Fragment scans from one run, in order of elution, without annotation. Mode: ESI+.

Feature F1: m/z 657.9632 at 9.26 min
over 50%: 199.1694 / 227.2007 / 283.2635 / 311.2937 / 345.2383 | 20 to 50%: 249.1110 / 284.2647 / 312.2976 / 345.2061 / 655.5139

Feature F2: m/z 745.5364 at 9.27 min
over 50%: 173.1537 | 20 to 50%: 115.1125 / 117.0911 / 175.1345 / 231.1947 / 309.2773 / 369.2610 / 742.5502 / 743.5455 | 5 to 20%: 503.3504

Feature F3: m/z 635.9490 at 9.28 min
over 50%: 227.2002 | 20 to 50%: 199.1687 / 228.2039 / 283.2619 / 311.2935 / 633.4708 | 5 to 20%: 284.2690 / 312.2946 / 411.3650 / 412.3640

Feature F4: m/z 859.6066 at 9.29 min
over 50%: 117.0929 / 233.1753 / 438.7891 / 525.3505 / 554.3728 / 679.4598 / 737.4999 / 853.5841 / 856.5823 / 857.5944

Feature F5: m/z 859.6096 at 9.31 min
over 50%: 117.0913 / 233.1764 / 389.2504 / 409.2642 / 467.3080 / 505.3334 / 525.3542 / 737.5076 / 853.5814 / 856.5869

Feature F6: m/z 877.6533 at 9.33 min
over 50%: 877.6542 | 5 to 20%: 115.0756 / 117.0899 / 175.1351 / 177.1095 / 233.1732 / 525.3580 / 554.3665 / 874.6196 / 875.6143

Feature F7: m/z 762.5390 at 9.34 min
over 50%: 117.0912 / 173.1523 / 231.1980 / 233.1732 / 429.2761 / 447.2800 / 758.5393 / 759.5510 / 759.5860 / 760.5820

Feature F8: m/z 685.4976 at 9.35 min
over 50%: 401.2286 / 685.4979 | 20 to 50%: 402.2338 / 682.5646 | 5 to 20%: 223.0898 / 283.2607 / 399.2116 / 403.2390 / 683.4833 / 683.5678

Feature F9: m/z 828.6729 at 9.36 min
over 50%: 133.0856 / 283.2614 / 311.2917 | 20 to 50%: 89.0592 / 177.1109 / 284.2650 / 312.2961 / 825.5860 / 826.5960 / 828.6728

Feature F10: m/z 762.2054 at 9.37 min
over 50%: 117.0907 / 173.1526 / 283.2610 / 291.2160 / 313.1970 / 389.2490 / 758.5389 / 759.0275 / 759.5750 / 760.5681

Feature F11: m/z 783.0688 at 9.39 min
over 50%: 173.1523 / 231.1942 / 311.2933 | 20 to 50%: 115.1105 / 133.0853 / 175.1332 / 177.1121 / 233.1727 / 487.3098 / 501.2797

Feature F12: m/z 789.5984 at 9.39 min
over 50%: 785.5514 / 786.0484 / 786.5519 / 787.0444 / 789.6025 | 20 to 50%: 283.2636 / 309.2768 / 787.5637 | 5 to 20%: 757.0366 / 788.0616

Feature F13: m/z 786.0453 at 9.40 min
over 50%: 786.0494 | 5 to 20%: 115.1123 / 173.1520 / 231.1938 / 283.2632 / 284.2652 / 311.2942 / 783.5490 / 784.5372 | up to 5%: 501.2820

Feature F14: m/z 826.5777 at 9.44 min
over 50%: 255.2320 / 283.2635 | 5 to 20%: 177.1167 / 256.2358 / 284.2658 / 333.1880 / 334.1989 / 377.2165 / 824.6025 / 826.5799

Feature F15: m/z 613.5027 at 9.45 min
over 50%: 613.5031 | up to 5%: 151.1097 / 210.1261 / 327.1939 / 329.1613 / 331.2288 / 611.2539 / 611.3981 / 611.4736 / 611.9040

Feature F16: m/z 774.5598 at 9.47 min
over 50%: 173.1540 | 20 to 50%: 115.1133 / 117.0933 / 231.1953 / 371.2431 / 429.2827 / 774.5684 | 5 to 20%: 283.2623 / 659.4696 / 771.5792

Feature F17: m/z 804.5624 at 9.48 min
over 50%: 255.2326 / 283.2633 | 20 to 50%: 256.2350 | 5 to 20%: 227.2019 / 284.2661 / 311.2958 / 333.1875 / 377.2140 / 801.5752 / 802.5877

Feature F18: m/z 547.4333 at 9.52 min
over 50%: 263.1614 | 5 to 20%: 264.1646 / 547.4319

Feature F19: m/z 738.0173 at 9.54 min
over 50%: 255.2307 / 283.2618 | 5 to 20%: 227.1993 / 256.2341 / 284.2652 / 311.2937 | up to 5%: 333.1859 / 377.2162

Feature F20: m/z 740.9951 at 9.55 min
over 50%: 255.2310 / 283.2624 / 740.9967 | 20 to 50%: 284.2650 / 311.2933 | 5 to 20%: 227.1993 / 256.2333 / 312.2958 / 333.1867 / 377.2130

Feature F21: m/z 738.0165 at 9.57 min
over 50%: 255.2308 / 283.2616 / 311.2929 | 20 to 50%: 227.1998 | 5 to 20%: 89.0595 / 173.1539 / 228.2048 / 256.2336 / 284.2665 / 312.2968

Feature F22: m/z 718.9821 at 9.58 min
over 50%: 255.2306 / 283.2614 / 718.9820 | 20 to 50%: 284.2649 / 311.2928 | 5 to 20%: 227.1999 / 256.2332 / 285.2706 / 312.2954 / 333.1849

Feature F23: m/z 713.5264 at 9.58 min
over 50%: 255.2309 / 283.2617 | 20 to 50%: 227.1999 / 311.2920 | 5 to 20%: 133.0854 / 256.2343 / 284.2659 | up to 5%: 228.2026 / 312.2963 / 377.2163

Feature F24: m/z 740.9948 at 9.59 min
over 50%: 283.2620 / 311.2926 | 20 to 50%: 740.9927 | 5 to 20%: 173.1539 / 227.1997 / 255.2314 / 284.2644 / 312.2967 / 377.2092 / 401.2285

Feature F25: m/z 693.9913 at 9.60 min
over 50%: 255.2314 / 283.2622 | 20 to 50%: 256.2340 / 284.2653 | 5 to 20%: 227.1992 / 311.2931 | up to 5%: 377.2151

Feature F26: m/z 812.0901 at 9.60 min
over 50%: 173.1530 / 283.2610 | 20 to 50%: 115.1119 / 117.0903 / 231.1945 / 429.2820 / 810.5364 | 5 to 20%: 174.1569 / 214.1515 / 284.2667

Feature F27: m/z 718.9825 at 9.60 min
over 50%: 255.2303 / 283.2620 / 311.2937 / 718.9828 | 20 to 50%: 227.1995 / 284.2648 / 312.2959 | 5 to 20%: 228.2016 / 256.2339 / 333.1891

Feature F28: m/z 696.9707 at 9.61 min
over 50%: 255.2309 / 283.2619 / 696.9705 | 20 to 50%: 256.2343 / 284.2659 / 311.2929 | 5 to 20%: 227.1993 / 377.2135 | up to 5%: 228.2059 / 401.2298

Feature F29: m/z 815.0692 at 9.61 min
over 50%: 815.0688 | 5 to 20%: 117.0925 / 173.1535 / 283.2626 | up to 5%: 115.1118 / 214.1534 / 231.1931 / 369.2612 / 371.2377 / 429.2803

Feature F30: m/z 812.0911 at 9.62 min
over 50%: 173.1539 | 20 to 50%: 115.1117 / 117.0899 / 214.1536 / 231.1954 / 283.2623 | 5 to 20%: 289.2354 / 311.2178 / 369.2591 / 429.2812

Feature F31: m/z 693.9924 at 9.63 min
over 50%: 227.2001 / 255.2317 / 283.2625 | 20 to 50%: 311.2938 | 5 to 20%: 228.2029 / 256.2345 / 284.2650 / 312.2968 / 333.1829 / 377.2122

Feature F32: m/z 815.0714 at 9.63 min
over 50%: 815.0710 | 5 to 20%: 115.1125 / 173.1529 / 231.1945 | up to 5%: 117.0907 / 283.2617 / 369.2604 / 371.2415 / 429.2800 / 485.3409

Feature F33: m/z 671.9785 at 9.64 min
over 50%: 255.2315 / 283.2626 | 20 to 50%: 284.2666 | 5 to 20%: 227.2009 / 256.2350 / 311.2941

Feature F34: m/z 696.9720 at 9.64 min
over 50%: 227.2011 / 283.2622 / 311.2928 / 696.9709 | 20 to 50%: 255.2310 / 284.2673 / 312.2981 | 5 to 20%: 256.2330 / 401.2227 / 415.2787

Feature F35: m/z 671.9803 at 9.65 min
over 50%: 255.2313 / 283.2624 | 20 to 50%: 227.1994 / 311.2940 | 5 to 20%: 228.2035 / 256.2346 / 284.2666 / 312.2954

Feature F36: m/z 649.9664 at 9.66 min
over 50%: 255.2315 / 283.2630 | 20 to 50%: 284.2656 | 5 to 20%: 227.2000 / 256.2350 / 311.2953 | up to 5%: 228.2070 / 377.2159 / 647.4814

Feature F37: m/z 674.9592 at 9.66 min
over 50%: 227.2011 / 255.2317 / 283.2635 / 311.2939 / 674.9586 | 20 to 50%: 228.2015 / 256.2353 / 284.2649 / 312.2964 | 5 to 20%: 505.3383

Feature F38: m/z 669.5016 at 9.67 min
over 50%: 227.1995 / 255.2313 / 283.2627 / 311.2931 | 20 to 50%: 228.2037 / 312.2998 | 5 to 20%: 256.2355 / 284.2677 / 666.7681 / 667.4426

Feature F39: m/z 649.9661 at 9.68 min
over 50%: 255.2312 / 283.2626 | 20 to 50%: 227.1996 / 284.2668 / 311.2926 | 5 to 20%: 228.2027 / 256.2350 / 333.1869 / 647.4832 | up to 5%: 312.2981

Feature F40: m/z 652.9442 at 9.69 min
over 50%: 255.2308 / 283.2615 / 652.9443 | 20 to 50%: 227.2002 / 284.2657 / 311.2921 | 5 to 20%: 256.2341 / 285.2643 / 312.2982 / 377.2150

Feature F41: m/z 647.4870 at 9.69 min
over 50%: 227.2000 / 255.2313 / 283.2613 / 311.2944 | 20 to 50%: 256.2361 / 284.2675 / 312.2959 | 5 to 20%: 228.2038 / 645.4974 / 647.4809

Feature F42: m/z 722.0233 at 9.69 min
over 50%: 283.2630 / 311.2933 | 20 to 50%: 284.2658 / 312.2966 | 5 to 20%: 227.1975 / 255.2288 / 307.2632 / 325.2759 / 701.4590 / 719.5499

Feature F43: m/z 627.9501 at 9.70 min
over 50%: 255.2309 / 283.2615 | 20 to 50%: 284.2644 / 311.2925 | 5 to 20%: 227.1988 / 228.2045 / 256.2346 / 257.2366 / 312.2977 / 315.1562

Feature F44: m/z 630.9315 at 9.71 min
over 50%: 255.2307 / 283.2599 / 630.9288 | 20 to 50%: 227.2005 / 284.2647 / 311.2943 | 5 to 20%: 233.0743 / 256.2354 / 347.2133 / 377.2060

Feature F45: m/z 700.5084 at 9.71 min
over 50%: 283.2610 / 311.2922 | 20 to 50%: 312.2961 | 5 to 20%: 284.2645 / 361.2334 / 377.2182 / 401.2285 | up to 5%: 697.5499

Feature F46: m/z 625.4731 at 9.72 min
over 50%: 227.1989 / 255.2298 / 283.2609 / 311.2905 | 20 to 50%: 256.2337 | 5 to 20%: 133.0872 / 228.2021 / 284.2669 / 312.2905 / 622.0214

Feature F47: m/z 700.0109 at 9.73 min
over 50%: 283.2622 / 311.2939 | 20 to 50%: 284.2646 / 312.2957 | 5 to 20%: 269.2481 / 285.2698 / 361.2334 / 401.2270 / 631.4661 / 697.5580

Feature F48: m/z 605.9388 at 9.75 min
over 50%: 255.2312 / 283.2624 | 20 to 50%: 227.2008 / 228.2022 / 311.2936 / 603.4037 | 5 to 20%: 211.0962 / 256.2346 / 312.3009 / 334.2027

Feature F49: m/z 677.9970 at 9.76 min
over 50%: 283.2629 / 311.2929 | 20 to 50%: 284.2661 / 312.2956 | 5 to 20%: 467.3088 / 525.8539 / 554.3745 / 583.3878 / 612.9149 / 675.5176

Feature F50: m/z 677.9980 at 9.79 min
over 50%: 283.2642 / 311.2955 | 20 to 50%: 284.2686 / 312.2984 | 5 to 20%: 269.2475 / 380.2498 / 409.2630 / 438.2878 / 447.2956 / 675.5165

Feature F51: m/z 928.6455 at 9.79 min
over 50%: 283.2639 | 20 to 50%: 284.2680 | 5 to 20%: 928.6481

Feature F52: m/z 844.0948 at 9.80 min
over 50%: 844.0962 | 5 to 20%: 115.1118 / 173.1543 / 214.1556 / 231.1956 / 841.6235 | up to 5%: 283.2642 / 369.2662 / 371.2439 / 487.3234

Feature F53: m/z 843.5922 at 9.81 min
over 50%: 843.5925 | 5 to 20%: 115.1112 / 173.1541 / 231.1968 / 243.1733 | up to 5%: 283.2602 / 371.2405 / 429.2807 / 841.5802 / 841.6185

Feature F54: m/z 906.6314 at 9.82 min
over 50%: 283.2640 | 5 to 20%: 284.2678 / 906.6291

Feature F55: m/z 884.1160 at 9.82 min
over 50%: 283.2642 | 5 to 20%: 284.2665 | up to 5%: 884.1135

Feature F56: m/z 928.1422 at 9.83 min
over 50%: 283.2637 | 5 to 20%: 87.0455 / 133.0971 / 255.2309 / 284.2661 / 311.2990 / 377.2122 / 845.0906 / 925.6623 / 925.7110

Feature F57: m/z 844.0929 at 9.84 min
over 50%: 844.0936 | 5 to 20%: 173.1531 / 231.1950 / 283.2629 / 842.5668 | up to 5%: 115.1134 / 185.1344 / 214.1553 / 369.2600 / 371.2403

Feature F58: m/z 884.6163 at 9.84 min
over 50%: 283.2634 | 5 to 20%: 284.2667 | up to 5%: 884.6158

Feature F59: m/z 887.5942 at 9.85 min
over 50%: 283.2634 | 20 to 50%: 284.2665 / 887.5959 | 5 to 20%: 255.2325 / 884.1159 / 884.6172 | up to 5%: 377.2119 / 885.1194

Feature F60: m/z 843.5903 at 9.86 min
over 50%: 283.2640 / 843.5897 | 5 to 20%: 173.1539 / 284.2672 | up to 5%: 115.1129 / 231.1961 / 285.2701 / 371.2436 / 840.5906 / 841.0971

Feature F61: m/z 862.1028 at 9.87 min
over 50%: 283.2644 | 5 to 20%: 284.2672 | up to 5%: 862.1018

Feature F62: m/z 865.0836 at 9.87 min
over 50%: 283.2641 / 865.0839 | 20 to 50%: 284.2669 | 5 to 20%: 862.6042 | up to 5%: 862.1049

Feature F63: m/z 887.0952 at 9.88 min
over 50%: 283.2643 / 887.0919 | 20 to 50%: 284.2707 | 5 to 20%: 133.0880 / 255.2318 / 311.2934 / 447.2904 / 843.0632 / 843.5837 / 884.6312

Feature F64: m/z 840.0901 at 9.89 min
over 50%: 283.2639 | 5 to 20%: 284.2669

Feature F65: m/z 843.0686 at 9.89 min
over 50%: 283.2637 / 843.0682 | 20 to 50%: 284.2664 | 5 to 20%: 173.1541 / 840.5908 | up to 5%: 377.2151

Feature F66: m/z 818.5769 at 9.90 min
over 50%: 283.2638 | 20 to 50%: 284.2672

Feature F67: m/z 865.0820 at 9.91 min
over 50%: 283.2635 | 20 to 50%: 284.2665 / 865.0849 | 5 to 20%: 255.2353 / 311.2967 / 861.6183 / 862.1010 / 862.6025 | up to 5%: 285.2730 / 333.1878

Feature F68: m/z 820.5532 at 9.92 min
over 50%: 283.2637 / 820.5532 | 20 to 50%: 284.2665 | up to 5%: 818.0719 / 818.5770

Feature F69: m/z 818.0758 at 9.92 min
over 50%: 283.2637 | 5 to 20%: 284.2670

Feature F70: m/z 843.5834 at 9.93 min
over 50%: 283.2629 / 843.5865 | 5 to 20%: 173.1541 / 284.2662 / 311.2943 | up to 5%: 115.1124 / 255.2309 / 421.2452 / 840.0836 / 841.0903

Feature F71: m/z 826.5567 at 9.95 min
over 50%: 283.2639 | 20 to 50%: 158.9653 / 284.2653 | 5 to 20%: 226.9486 / 262.2589 / 311.2947 / 333.1867 / 420.8857 / 463.2404 / 807.2558

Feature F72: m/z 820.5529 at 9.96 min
over 50%: 283.2633 / 820.5523 | 5 to 20%: 284.2669 / 818.0796 | up to 5%: 818.2617 / 818.5766

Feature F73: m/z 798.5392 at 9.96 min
over 50%: 283.2638 / 798.5375 | 5 to 20%: 226.9534 / 284.2664 / 377.2143 / 796.5012 / 796.5586 | up to 5%: 285.2711 / 320.8665 / 796.2413

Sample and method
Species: Homo sapiens
Mass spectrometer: maXis
Clinical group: transplant recipients, chronic illness
Time: lab visit
Material: hand skin swab
Extract: methanol 100%
Side: Right
Treatment: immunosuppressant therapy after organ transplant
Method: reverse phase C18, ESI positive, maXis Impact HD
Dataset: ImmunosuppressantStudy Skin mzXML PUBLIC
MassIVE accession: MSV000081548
